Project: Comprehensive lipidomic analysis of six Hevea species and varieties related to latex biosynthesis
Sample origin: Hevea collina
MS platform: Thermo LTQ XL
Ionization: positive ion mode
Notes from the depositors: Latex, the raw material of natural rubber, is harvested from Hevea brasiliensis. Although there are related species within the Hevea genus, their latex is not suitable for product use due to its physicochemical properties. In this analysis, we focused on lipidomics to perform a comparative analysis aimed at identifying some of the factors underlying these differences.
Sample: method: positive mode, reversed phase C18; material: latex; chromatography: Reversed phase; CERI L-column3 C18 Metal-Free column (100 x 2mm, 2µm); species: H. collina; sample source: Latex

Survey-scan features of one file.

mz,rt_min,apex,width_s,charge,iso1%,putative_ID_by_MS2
924.8,26.14,2.2e5,18,1,73,
945.7,26.14,4.9e4,21,-,-,
994.8,26.20,1.5e6,18,1,71,
937.7,26.20,1.2e6,14,1,59,
1006.8,26.20,6.1e5,14,-,-,
971.7,26.20,4.6e5,18,1,59,
987.7,26.20,3.0e5,18,1,70,
641.5,26.20,8.8e4,14,-,-,
949.7,26.26,3.0e6,14,1,41,
982.8,26.26,2.1e6,10,-,-,
966.8,26.26,1.2e6,18,1,67,
700.6,26.26,5.2e5,10,1,63,
1062.7,26.26,4.1e4,21,-,-,
1049.7,26.26,2.5e4,31,-,-,
937.7,26.31,9.8e6,14,1,35,
954.8,26.31,3.2e6,18,1,61,
683.6,26.31,1.7e6,18,1,43,
911.7,26.31,1.4e6,14,1,63,
959.7,26.31,9.7e5,18,1,63,
975.7,26.31,5.7e5,18,1,64,
413.3,26.31,5.7e5,18,1,26,
694.6,26.31,4.5e5,14,1,47,
728.7,26.31,4.3e5,18,1,46,
928.8,26.31,4.0e5,14,1,60,
291.2,26.31,3.2e5,21,1,25,
722.6,26.31,2.6e5,18,1,52,
629.5,26.31,2.5e5,18,1,48,
677.6,26.31,1.8e5,18,1,52,
933.7,26.31,1.6e5,14,1,72,
655.5,26.31,1.6e5,21,1,48,
705.6,26.31,1.4e5,25,1,37,
417.3,26.31,9.7e4,14,-,-,
1040.8,26.31,7.5e4,18,1,87,
431.3,26.31,7.1e4,18,-,-,
720.6,26.31,7.0e4,14,1,51,
457.4,26.31,6.0e4,14,-,-,
203.1,26.31,5.6e4,21,-,-,
699.6,26.31,4.4e4,14,-,-,
485.4,26.31,4.1e4,14,-,-,
234.4,26.31,3.1e4,18,-,-,
1146.6,26.31,1.9e4,39,-,-,
355.1,26.31,1.2e4,128,-,-,
921.7,26.37,5.4e4,11,-,-,
937.8,26.37,5.0e4,14,-,-,
265.3,26.37,2.6e4,30,-,-,
715.2,26.37,1.6e4,89,-,-,
983.8,26.43,1.9e6,21,1,34,
895.7,26.43,5.5e4,19,-,-,
1019.8,26.43,2.8e4,19,1,99,
1352.4,26.49,3.7e4,12,-,-,
870.8,26.49,3.5e4,19,1,53,
951.8,26.56,9.2e5,23,1,69,
997.8,26.56,2.0e5,20,-,-,
925.7,26.56,1.8e5,23,-,-,
921.8,26.56,9.8e4,16,-,-,
896.8,26.56,8.7e4,19,-,-,
974.7,26.56,5.7e4,23,-,-,
990.7,26.56,4.2e4,12,-,-,
708.6,26.62,5.2e5,16,1,50,
736.7,26.62,4.5e5,16,1,55,
431.4,26.62,3.7e5,16,1,26,
691.6,26.62,2.0e5,16,1,58,
977.8,26.62,1.1e5,12,-,-,
838.7,26.62,9.5e4,16,1,77,
471.4,26.62,7.6e4,16,-,-,
713.6,26.62,4.1e4,16,-,-,
734.6,26.62,3.8e4,16,-,-,
906.7,26.62,3.3e4,16,-,-,
867.7,26.62,3.2e4,16,-,-,
1023.8,26.62,2.0e4,24,-,-,
205.2,26.62,1.7e4,38,-,-,
910.8,26.69,8.9e5,20,-,-,
954.8,26.69,7.8e5,27,1,71,
926.8,26.69,5.2e5,20,1,73,
883.7,26.69,3.9e5,20,1,62,
931.7,26.69,1.8e5,16,1,61,
947.7,26.69,1.2e5,20,1,79,
900.8,26.69,1.2e5,20,1,61,
930.8,26.69,4.3e4,16,-,-,
601.5,26.69,3.9e4,27,-,-,
627.5,26.69,3.7e4,20,-,-,
1258.6,26.69,1.8e4,58,-,-,
730.7,26.69,1.5e4,16,-,-,
940.7,26.82,3.0e5,15,1,35,
985.8,26.82,1.7e5,15,-,-,
1122.7,26.82,1.3e5,15,1,69,
685.6,26.82,2.3e4,83,-,-,
1077.6,26.88,1.6e5,19,1,73,
1094.7,26.88,1.4e5,19,1,60,
1425.4,26.88,3.3e4,15,-,-,
664.5,26.88,1.3e4,47,-,-,
956.8,26.94,2.3e6,11,1,63,
985.8,26.94,1.8e6,15,1,33,
961.7,26.94,6.6e5,15,1,67,
965.8,26.94,6.5e5,19,-,-,
977.7,26.94,5.2e5,15,1,62,
1010.8,26.94,2.6e5,19,1,76,
291.2,26.94,2.5e5,15,-,-,
631.5,26.94,1.7e5,15,1,48,
970.8,26.94,1.3e5,19,1,75,
655.5,26.94,9.1e4,19,1,52,
1003.7,26.94,4.7e4,19,1,91,
988.8,26.94,4.2e4,15,-,-,
936.8,26.94,2.0e4,27,-,-,
1026.8,26.94,2.0e4,15,-,-,
846.8,26.94,1.7e4,15,-,-,
940.8,27.00,3.1e6,12,1,48,
923.8,27.00,2.1e5,23,1,78,
872.8,27.00,9.9e4,15,1,76,
1042.9,27.00,7.4e4,19,1,72,
897.8,27.00,6.4e4,23,-,-,
445.3,27.00,4.3e4,23,-,-,
1091.7,27.00,3.9e4,19,1,74,
575.5,27.00,1.6e4,31,-,-,
497.2,27.00,1.4e4,98,-,-,
371.1,27.00,1.1e4,43,-,-,
722.6,27.07,2.4e5,15,1,55,
750.7,27.07,1.4e5,15,1,52,
898.8,27.07,1.3e5,19,1,56,
705.6,27.07,7.1e4,15,1,62,
945.8,27.07,3.1e4,23,-,-,
1024.9,27.07,1.4e4,50,-,-,
911.8,27.14,1.2e6,12,1,91,
953.8,27.14,6.5e5,16,1,64,
885.8,27.14,3.8e5,23,1,63,
998.8,27.14,1.6e5,16,1,70,
902.8,27.14,1.3e5,20,1,53,
629.5,27.14,6.4e4,16,-,-,
728.7,27.14,5.8e4,16,-,-,
907.7,27.14,4.4e4,12,-,-,
956.8,27.20,9.8e5,27,-,-,
928.8,27.20,6.5e5,20,1,68,
933.8,27.20,1.8e5,20,1,65,
949.7,27.20,1.3e5,20,1,57,
603.5,27.20,4.9e4,20,1,45,
1015.9,27.20,3.5e4,27,-,-,
1501.4,27.20,3.1e4,16,-,-,
395.4,27.20,2.8e4,27,-,-,
866.7,27.26,2.7e5,16,1,69,
736.7,27.26,1.4e5,16,1,49,
894.8,27.26,1.4e5,16,1,62,
764.7,27.26,1.1e5,12,1,61,
291.2,27.26,7.4e4,20,-,-,
459.4,27.26,7.4e4,12,-,-,
719.6,27.26,5.7e4,12,1,55,
796.7,27.26,3.3e4,20,-,-,
627.5,27.26,2.6e4,12,-,-,
499.4,27.26,1.9e4,20,-,-,
383.4,27.26,1.7e4,20,-,-,
1366.4,27.26,1.4e4,16,-,-,
716.2,27.33,1.2e4,28,-,-,
986.8,27.40,5.8e4,24,-,-,
848.8,27.40,3.1e4,28,1,59,
822.8,27.40,2.2e4,24,-,-,
309.2,27.40,2.1e4,12,-,-,
1562.5,27.40,1.9e4,16,1,116,
967.8,27.46,5.9e5,16,1,62,
397.4,27.46,3.8e5,20,1,33,
1012.9,27.46,2.8e5,16,1,67,
705.6,27.46,1.5e5,16,1,55,
874.8,27.46,9.5e4,16,1,64,
989.8,27.46,5.7e4,16,1,63,
1574.4,27.46,4.2e4,16,1,85,
903.8,27.46,3.6e4,16,-,-,
1005.7,27.46,3.4e4,16,1,78,
1441.4,27.46,1.5e4,16,-,-,
925.8,27.53,2.3e5,24,1,71,
900.8,27.53,1.8e5,20,1,66,
943.8,27.53,6.8e4,20,1,76,
982.8,27.53,4.2e4,16,-,-,
810.8,27.53,2.5e4,28,1,66,
663.5,27.53,1.8e4,128,-,-,
906.8,27.53,1.4e4,56,-,-,
1093.0,27.53,1.3e4,20,-,-,
762.3,27.53,1.2e4,235,-,-,
981.8,27.60,7.0e4,12,1,42,
887.8,27.60,3.8e4,20,1,49,
947.8,27.60,2.0e4,28,1,62,
1026.9,27.60,1.8e4,20,-,-,
1028.9,27.60,1.3e4,24,-,-,
836.8,27.60,1.1e4,36,-,-,
914.8,27.66,8.2e5,16,1,34,
958.8,27.66,7.0e5,16,1,65,
930.8,27.66,5.3e5,16,1,15,
931.8,27.66,3.3e5,16,1,33,
935.8,27.66,1.1e5,16,1,55,
940.8,27.66,8.0e4,24,1,42,
951.7,27.66,7.8e4,16,1,73,
719.6,27.66,4.9e4,20,-,-,
1016.9,27.66,3.2e4,16,1,86,
631.5,27.66,2.2e4,12,-,-,
1331.0,27.66,1.8e4,16,-,-,
1512.5,27.66,1.8e4,12,1,117,
894.8,27.73,9.5e5,16,1,68,
922.8,27.73,4.1e5,24,1,69,
1302.9,27.73,5.0e4,16,1,102,
877.7,27.73,4.8e4,24,1,80,
908.8,27.73,2.7e4,16,1,70,
927.8,27.79,7.5e4,32,-,-,
824.8,27.79,4.7e4,16,1,48,
1004.9,27.79,2.1e4,16,-,-,
551.5,27.79,1.8e4,24,-,-,
973.9,27.79,1.4e4,24,-,-,
595.2,27.79,1.4e4,197,-,-,
902.8,27.86,1.2e5,20,1,71,TG 54:3; C57H104O6 [M+NH4]+
876.8,27.86,7.4e4,28,1,61,
995.8,27.86,4.6e4,20,1,73,
850.8,27.86,4.3e4,16,1,62,
905.8,27.86,2.5e4,16,-,-,
1040.9,27.86,2.0e4,20,1,74,
1159.0,27.93,3.2e4,16,1,107,
745.3,27.93,1.1e4,100,-,-,
728.7,28.00,4.8e4,64,-,-,
961.9,28.00,3.2e4,20,-,-,
838.8,28.00,1.9e4,24,1,51,
1011.5,28.00,1.1e4,104,-,-,
941.8,28.06,7.7e4,16,1,73,
700.6,28.06,6.2e4,20,-,-,
916.8,28.06,4.6e4,16,1,34,
986.9,28.06,4.0e4,16,1,72,
1009.8,28.06,1.7e4,16,-,-,
923.8,28.13,2.9e5,20,1,33,
950.8,28.13,1.7e5,28,1,63,
1032.9,28.13,2.2e4,24,1,84,
878.8,28.20,6.3e4,20,1,52,
904.8,28.20,6.2e4,20,1,56,
852.8,28.20,3.1e4,28,1,64,
936.8,28.20,1.4e4,28,-,-,
1259.6,28.20,1.2e4,247,-,-,
685.6,28.26,1.2e4,36,-,-,
962.8,28.33,4.9e4,16,1,73,
1227.1,28.33,3.5e4,12,1,110,
1386.0,28.33,3.0e4,16,1,86,
808.2,28.33,1.3e4,255,-,-,
1003.3,28.40,2.8e4,99,-,-,
497.2,28.40,1.4e4,165,-,-,
950.8,28.53,5.3e5,16,1,68,
978.9,28.53,2.1e5,16,-,-,
976.8,28.53,1.3e5,16,1,76,
906.8,28.53,3.7e4,20,1,75,
880.8,28.53,2.6e4,20,1,51,
933.8,28.53,2.4e4,44,1,80,
965.8,28.53,1.8e4,20,-,-,
934.8,28.53,1.6e4,20,-,-,
981.9,28.53,1.5e4,44,-,-,
1258.6,28.60,1.5e4,153,-,-,
791.2,28.67,3.8e4,232,-,-,
990.9,28.67,2.4e4,20,1,79,
371.1,28.67,1.4e4,120,-,-,
1295.1,28.73,2.8e4,12,1,124,
1297.9,28.80,1.5e4,20,1,59,
1325.2,28.80,1.1e4,20,-,-,
1004.9,28.87,4.4e5,16,1,78,
979.9,28.87,1.5e5,16,-,-,
1298.2,28.87,3.7e4,16,1,24,
908.9,28.87,1.9e4,40,1,43,
1335.4,28.87,1.5e4,16,-,-,
1018.9,28.94,3.3e4,20,1,62,
1371.9,28.94,1.7e4,16,-,-,
1371.4,28.94,1.6e4,12,1,91,
1409.4,29.00,2.0e4,20,1,79,
1310.9,29.00,1.2e4,12,1,74,
922.9,29.00,1.1e4,24,1,62,
1471.4,29.00,1.1e4,24,-,-,
1364.2,29.07,3.5e4,12,1,89,
1446.4,29.07,2.2e4,16,-,-,
1446.9,29.07,2.2e4,16,-,-,
1347.4,29.07,2.1e4,12,-,-,
1346.9,29.07,1.8e4,20,1,86,
1545.4,29.07,1.6e4,24,-,-,
1508.9,29.07,1.4e4,16,-,-,
1032.9,29.13,3.5e5,16,1,76,
1060.9,29.13,1.2e5,24,1,84,
1101.0,29.13,2.5e4,12,1,48,
1483.4,29.13,2.3e4,16,-,-,
1582.5,29.13,2.0e4,16,-,-,
1010.5,29.13,1.9e4,310,1,57,
1046.9,29.13,1.4e4,36,1,82,
936.9,29.13,1.3e4,32,-,-,
1544.9,29.13,1.3e4,16,1,127,
1007.9,29.20,1.3e5,16,1,34,
1420.9,29.20,2.8e4,12,-,-,
1421.4,29.20,2.2e4,12,-,-,
1520.9,29.20,2.2e4,12,-,-,
1482.9,29.20,2.0e4,16,-,-,
1519.4,29.20,1.9e4,16,-,-,
1582.0,29.20,1.7e4,36,1,138,
1129.9,29.20,1.3e4,101,-,-,
1485.5,29.20,1.1e4,16,-,-,
1558.4,29.27,2.5e4,12,-,-,
1556.9,29.27,2.3e4,12,-,-,
1458.9,29.27,2.2e4,16,1,55,
792.2,29.27,2.1e4,221,1,32,
1521.4,29.27,1.7e4,20,-,-,
1073.9,29.27,1.6e4,16,1,64,
1556.5,29.27,1.1e4,20,-,-,
1594.5,29.34,2.5e4,16,-,-,
1496.4,29.34,2.4e4,12,-,-,
1596.5,29.34,1.8e4,20,-,-,
1494.9,29.34,1.8e4,16,-,-,
1533.9,29.34,1.3e4,20,1,63,
1431.3,29.40,2.7e4,12,1,110,
715.2,29.40,2.3e4,209,1,53,
884.3,29.40,2.1e4,177,-,-,
1532.4,29.40,2.0e4,16,1,123,
1568.9,29.40,1.8e4,16,1,147,
1570.4,29.40,1.5e4,16,-,-,
745.3,29.40,1.1e4,112,-,-,
1034.9,29.47,1.2e5,16,1,85,
1063.0,29.47,4.7e4,16,1,76,
1507.4,29.47,1.3e4,12,-,-,
1506.9,29.47,1.3e4,32,1,122,
1568.5,29.47,1.3e4,28,-,-,
1003.3,29.54,3.3e4,84,1,78,
1169.1,29.54,1.9e4,16,-,-,
1544.4,29.54,1.3e4,32,-,-,
1543.9,29.54,1.1e4,16,-,-,
807.2,29.60,2.1e4,251,-,-,
1581.5,29.60,1.7e4,20,-,-,
697.2,29.60,1.6e4,197,-,-,
1537.9,29.60,1.0e4,16,-,-,
883.3,29.74,2.9e4,213,-,-,
1499.3,29.74,1.6e4,16,1,105,
700.6,29.87,3.7e4,52,-,-,
1249.2,29.94,1.1e4,24,1,90,
1567.4,30.07,1.7e4,20,1,99,
1079.3,30.14,1.8e4,205,1,78,
1003.3,30.34,3.5e4,52,-,-,
927.2,30.34,1.5e4,189,-,-,
468.8,31.01,3.3e4,16,1,17,
573.9,31.01,1.4e4,15,-,-,
963.7,31.15,7.3e4,7,1,66,
663.5,31.15,4.7e4,7,1,54,
1008.8,31.15,4.0e4,6,1,79,
979.7,31.15,2.9e4,8,-,-,
985.7,31.15,1.2e4,7,1,52,
468.8,31.22,3.5e4,11,-,-,
468.8,31.36,1.3e5,13,1,11,
408.8,31.36,5.9e4,14,-,-,
513.8,31.36,4.5e4,15,-,-,
466.8,31.36,2.8e4,9,-,-,
481.9,31.36,2.7e4,10,-,-,
359.8,31.36,1.8e4,15,-,-,
423.8,31.36,1.7e4,9,-,-,
963.7,31.36,1.6e4,17,-,-,
393.1,31.36,1.6e4,12,-,-,
330.8,31.36,1.4e4,12,-,-,
494.8,31.36,1.1e4,10,-,-,
468.8,31.67,1.8e5,9,-,-,
408.8,31.67,8.8e4,8,-,-,
468.8,31.84,1.2e5,9,-,-,
408.8,31.84,5.8e4,10,-,-,
468.8,32.74,2.3e4,3,-,-,
